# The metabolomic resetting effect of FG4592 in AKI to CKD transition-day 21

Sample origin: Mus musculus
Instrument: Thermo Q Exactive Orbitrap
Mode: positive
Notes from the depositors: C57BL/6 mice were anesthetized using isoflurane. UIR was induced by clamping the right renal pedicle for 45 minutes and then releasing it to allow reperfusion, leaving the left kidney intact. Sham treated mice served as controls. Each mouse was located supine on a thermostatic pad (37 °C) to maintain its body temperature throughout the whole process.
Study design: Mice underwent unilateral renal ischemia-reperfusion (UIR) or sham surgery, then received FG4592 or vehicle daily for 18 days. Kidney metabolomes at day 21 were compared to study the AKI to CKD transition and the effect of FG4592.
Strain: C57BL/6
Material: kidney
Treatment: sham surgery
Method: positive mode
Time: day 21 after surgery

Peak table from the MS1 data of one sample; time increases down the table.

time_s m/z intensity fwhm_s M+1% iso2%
649 131.1 5.0e5 20 - -
649 206.1 3.3e5 6 - -
649 211.1 2.7e5 8 - -
651 209.1 5.0e6 6 - -
651 399.2 4.9e6 8 - -
651 394.2 3.6e6 6 - -
651 132.1 3.4e6 17 - -
651 140.1 3.2e6 6 14 -
651 402.3 2.3e6 6 19 -
651 367.2 2.2e6 6 - -
651 349.2 1.7e6 6 - -
651 407.2 1.3e6 6 - -
651 199.2 1.3e6 9 - -
651 135.1 7.2e5 6 - -
651 415.2 5.5e5 5 - -
651 385.2 4.1e5 14 - -
651 151.1 3.9e5 9 - -
651 284.3 3.6e5 33 - -
651 237.1 3.2e5 9 - -
651 331.2 2.9e5 5 - -
651 172.2 2.8e5 29 - -
651 299.1 2.6e5 11 - -
653 194.1 8.3e5 21 - -
653 112.0 7.6e5 5 - -
653 316.3 4.3e5 11 - -
653 399.2 2.8e5 6 - -
654 128.1 1.0e6 9 - -
654 381.2 3.7e5 6 - -
654 176.1 3.0e5 15 - -
654 169.1 2.8e5 23 - -
654 158.1 2.8e5 8 - -
655 200.0 8.8e5 8 - -
655 126.1 7.0e5 21 - -
655 224.1 5.2e5 6 19 -
655 133.1 2.6e5 11 - -
657 120.1 7.2e5 18 - -
657 219.2 7.2e5 6 - -
657 212.2 6.5e5 6 - -
657 357.3 5.9e5 6 - -
657 438.3 3.9e5 42 - -
